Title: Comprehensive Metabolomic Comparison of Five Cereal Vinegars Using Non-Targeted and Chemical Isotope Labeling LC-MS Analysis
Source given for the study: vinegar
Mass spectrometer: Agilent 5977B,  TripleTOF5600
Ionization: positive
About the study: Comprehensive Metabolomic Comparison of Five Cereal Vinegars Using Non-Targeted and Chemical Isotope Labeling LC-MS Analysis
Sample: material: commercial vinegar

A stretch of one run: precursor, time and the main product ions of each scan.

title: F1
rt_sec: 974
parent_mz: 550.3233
70.0680 : 21
86.0963 : 4
116.0651 : 5
144.0859 : 16
183.1522 : 48
197.1212 : 6
197.1381 : 4
211.1401 : 20
239.1368 : 29
322.1808 : 100
407.2684 : 43
435.2484 : 41
435.2702 : 17
506.2920 : 14
514.1593 : 7
550.3306 : 35
$$$$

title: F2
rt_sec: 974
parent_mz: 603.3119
86.0991 : 7
143.1167 : 5
171.1108 : 5
183.1163 : 5
194.1230 : 1
245.1672 : 3
274.1215 : 4
342.1724 : 2
358.1310 : 2
359.1519 : 2
359.1706 : 2
387.1934 : 8
387.2118 : 2
433.1891 : 3
433.2137 : 11
490.2047 : 3
490.2350 : 5
603.3101 : 100
$$$$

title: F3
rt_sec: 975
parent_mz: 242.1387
55.9383 : 19
56.0513 : 19
67.0554 : 14
83.0479 : 62
110.0572 : 9
140.0694 : 100
184.0745 : 34
196.1314 : 65
224.1035 : 19
$$$$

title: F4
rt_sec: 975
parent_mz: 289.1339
84.9644 : 6
98.9752 : 11
115.0516 : 5
129.0749 : 16
140.0498 : 6
157.0993 : 4
167.0600 : 14
167.0748 : 8
169.0766 : 16
173.0926 : 6
197.0694 : 30
198.0794 : 44
256.1007 : 13
269.0917 : 11
269.1148 : 11
271.1209 : 100
$$$$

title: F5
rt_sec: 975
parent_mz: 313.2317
77.0418 : 13
91.0528 : 23
109.0667 : 16
121.0621 : 44
122.9983 : 10
123.1235 : 10
135.1145 : 14
144.0785 : 81
150.1163 : 30
154.0681 : 27
155.0668 : 34
156.0733 : 19
183.0950 : 46
193.1711 : 47
197.1162 : 86
207.0287 : 13
217.0711 : 14
295.1765 : 100
$$$$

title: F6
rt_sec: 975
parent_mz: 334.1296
91.0565 : 23
98.9788 : 32
105.0614 : 13
159.0858 : 12
161.0829 : 16
170.0868 : 12
178.0503 : 30
179.0577 : 34
181.0850 : 21
188.1014 : 18
211.0719 : 19
214.0816 : 19
219.0264 : 38
255.0595 : 33
270.0997 : 21
270.1481 : 47
288.1249 : 100
316.2328 : 34
$$$$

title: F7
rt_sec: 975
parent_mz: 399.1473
70.0678 : 13
79.0527 : 7
91.0543 : 22
121.0620 : 8
129.0546 : 26
163.0773 : 39
163.1503 : 29
187.0992 : 31
194.0954 : 11
244.1473 : 48
263.0433 : 37
267.0514 : 25
267.0745 : 100
295.0770 : 53
381.1970 : 45
$$$$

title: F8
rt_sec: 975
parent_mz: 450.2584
74.0653 : 9
86.1010 : 22
120.0695 : 67
149.0602 : 20
158.1198 : 27
186.0938 : 29
186.8772 : 22
219.1533 : 8
238.1083 : 25
252.1043 : 42
280.1366 : 36
281.1538 : 27
291.1604 : 68
337.1709 : 93
337.1938 : 49
351.1860 : 100
351.1967 : 30
378.2707 : 62
$$$$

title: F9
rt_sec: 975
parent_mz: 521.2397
70.0718 : 22
120.0812 : 48
121.0830 : 5
123.1133 : 5
137.0605 : 6
166.0832 : 5
181.0980 : 38
241.0962 : 7
252.0965 : 8
263.1360 : 19
283.0483 : 12
296.0985 : 8
313.1361 : 21
313.1534 : 48
431.1490 : 5
521.2347 : 100
$$$$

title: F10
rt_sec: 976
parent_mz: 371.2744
73.0490 : 26
129.0535 : 5
133.0153 : 3
147.0657 : 5
178.9633 : 5
206.9942 : 4
207.0297 : 5
222.9362 : 12
248.9926 : 14
250.9659 : 49
257.1787 : 5
258.1820 : 5
265.0240 : 13
266.9982 : 100
268.9772 : 6
281.0523 : 21
355.0710 : 35
$$$$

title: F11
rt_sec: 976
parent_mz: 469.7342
70.0665 : 55
84.0466 : 3
173.9674 : 9
181.1003 : 32
191.0804 : 9
209.0818 : 20
209.0971 : 15
217.1336 : 5
229.1509 : 100
240.1035 : 16
258.1003 : 11
258.1158 : 49
337.1537 : 94
466.1801 : 48
$$$$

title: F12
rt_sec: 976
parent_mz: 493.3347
144.0757 : 33
154.0896 : 25
249.1642 : 32
263.1385 : 44
267.1613 : 100
334.2449 : 12
380.2492 : 40
380.2679 : 40
447.3421 : 14
$$$$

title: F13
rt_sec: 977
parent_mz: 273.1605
77.0399 : 5
86.0987 : 6
91.0576 : 18
93.0718 : 3
103.0526 : 7
105.0324 : 4
128.0639 : 7
129.0720 : 4
145.0702 : 3
157.0900 : 11
200.0682 : 100
$$$$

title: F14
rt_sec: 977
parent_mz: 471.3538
86.0986 : 90
132.0953 : 10
151.0145 : 9
185.1096 : 5
199.1810 : 100
209.0712 : 8
215.0581 : 5
219.0657 : 8
227.1649 : 30
227.1776 : 55
245.1837 : 72
328.1580 : 25
339.1840 : 10
340.2440 : 26
340.2662 : 37
380.2196 : 3
453.3167 : 22
471.3484 : 28
$$$$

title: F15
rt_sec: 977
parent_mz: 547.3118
70.0666 : 20
144.0934 : 4
144.1028 : 16
166.1282 : 8
211.1448 : 7
263.1398 : 100
291.1618 : 8
305.0854 : 6
339.0792 : 9
450.2196 : 14
475.2427 : 11
529.1843 : 22
529.2297 : 4
529.3287 : 15
547.3043 : 38
$$$$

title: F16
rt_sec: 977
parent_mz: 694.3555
70.0671 : 21
197.1299 : 7
217.1315 : 43
226.0818 : 8
226.1169 : 100
227.1113 : 5
244.1267 : 20
245.1259 : 22
322.1813 : 18
393.1583 : 4
441.2452 : 22
455.0852 : 3
469.2404 : 23
470.2371 : 42
470.2618 : 3
566.2950 : 6
676.3007 : 5
694.3596 : 46
$$$$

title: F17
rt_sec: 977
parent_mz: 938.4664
217.1318 : 4
229.1537 : 14
245.1205 : 5
258.1043 : 13
337.1579 : 8
355.1541 : 7
466.1868 : 33
473.2466 : 5
473.2735 : 16
563.2297 : 7
568.2547 : 5
682.3035 : 14
682.3427 : 6
708.0302 : 6
710.2593 : 4
710.3145 : 100
730.3810 : 9
930.0372 : 14
$$$$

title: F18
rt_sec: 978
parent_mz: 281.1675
140.0077 : 68
149.0267 : 33
150.0229 : 17
151.0269 : 100
164.9824 : 14
168.0793 : 7
191.0053 : 8
194.0778 : 8
195.0913 : 11
197.0807 : 15
209.0997 : 24
224.1286 : 8
235.0874 : 25
239.1177 : 93
240.0708 : 8
248.9788 : 73
265.1353 : 53
266.1378 : 53
$$$$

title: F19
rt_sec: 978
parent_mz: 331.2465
80.9740 : 13
81.0693 : 39
86.0994 : 80
98.9830 : 100
121.0807 : 47
188.1044 : 20
223.0355 : 21
241.0492 : 67
257.0345 : 92
313.0333 : 76
$$$$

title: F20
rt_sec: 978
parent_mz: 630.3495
70.0675 : 22
86.0973 : 6
120.0835 : 7
213.1273 : 29
239.1293 : 5
245.0944 : 10
245.1177 : 81
302.1482 : 17
319.1553 : 6
348.1635 : 12
387.1250 : 20
461.2038 : 100
558.2991 : 24
566.2048 : 32
572.3053 : 32
$$$$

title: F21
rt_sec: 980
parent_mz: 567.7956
70.0702 : 10
72.0851 : 8
86.0958 : 9
180.1148 : 4
209.0877 : 4
263.1403 : 45
280.1582 : 22
308.1632 : 8
355.1584 : 39
360.1860 : 100
393.2408 : 9
393.2581 : 16
421.2260 : 16
$$$$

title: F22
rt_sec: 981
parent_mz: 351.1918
86.0966 : 55
98.9727 : 12
103.0575 : 30
120.0804 : 97
124.0782 : 13
151.0378 : 11
158.1197 : 100
166.0865 : 66
170.9769 : 12
185.1104 : 4
293.1010 : 5
351.1957 : 97
$$$$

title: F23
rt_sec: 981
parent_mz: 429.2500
127.0915 : 16
132.0987 : 12
133.9873 : 13
144.0801 : 100
154.0652 : 11
170.0527 : 21
171.0904 : 94
182.0641 : 48
196.0912 : 10
199.0852 : 10
221.0901 : 8
231.1700 : 28
252.1010 : 11
253.1384 : 23
298.1481 : 9
383.1555 : 16
383.1819 : 37
429.2444 : 33
$$$$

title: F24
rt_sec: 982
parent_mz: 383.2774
95.0813 : 1
110.0684 : 2
131.0794 : 1
221.0849 : 11
223.0766 : 5
231.0723 : 5
265.0742 : 5
270.1288 : 4
274.0746 : 4
295.1390 : 4
319.1918 : 7
347.1464 : 1
383.2780 : 100
$$$$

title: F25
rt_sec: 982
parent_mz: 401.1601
156.0583 : 20
167.0724 : 27
170.0607 : 18
208.0494 : 24
217.0861 : 33
221.0631 : 19
231.0807 : 16
265.0811 : 22
269.0788 : 23
279.0963 : 15
299.0890 : 20
315.0850 : 53
323.1357 : 18
330.1100 : 59
351.1224 : 29
383.1503 : 100
399.1432 : 16
401.1647 : 51
$$$$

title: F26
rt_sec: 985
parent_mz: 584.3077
70.0679 : 30
120.0813 : 19
181.0955 : 6
183.1467 : 10
209.0970 : 4
217.1268 : 9
229.1541 : 100
245.1263 : 21
285.1810 : 3
299.0956 : 8
356.1679 : 5
360.1858 : 6
376.2225 : 100
453.2155 : 7
538.2888 : 9
566.2867 : 39
584.3018 : 74
$$$$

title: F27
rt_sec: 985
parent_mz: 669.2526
137.0580 : 1
189.0462 : 8
332.1376 : 1
343.0238 : 2
355.1166 : 3
427.1351 : 1
442.1490 : 9
442.1630 : 14
502.0977 : 4
651.2178 : 6
669.2480 : 100
$$$$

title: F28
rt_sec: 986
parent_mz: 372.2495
73.0487 : 28
74.0502 : 15
135.0497 : 8
150.0378 : 7
208.0402 : 5
222.9373 : 5
223.9330 : 6
249.9834 : 15
250.9680 : 24
251.9677 : 43
266.0261 : 5
266.9976 : 58
267.9793 : 5
267.9996 : 100
281.0647 : 11
282.0533 : 17
286.0144 : 7
356.0770 : 34
$$$$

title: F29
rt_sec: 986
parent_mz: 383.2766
81.0368 : 4
117.0729 : 5
129.0722 : 1
157.1046 : 3
196.1376 : 1
215.1179 : 6
255.0719 : 7
268.1364 : 3
280.1248 : 4
284.1344 : 5
286.1373 : 7
291.1267 : 7
309.1425 : 2
311.1357 : 2
319.1929 : 2
365.1993 : 8
383.2796 : 100
$$$$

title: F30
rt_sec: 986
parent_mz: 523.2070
70.0660 : 14
228.0562 : 7
297.0410 : 100
333.1684 : 11
505.1681 : 24
$$$$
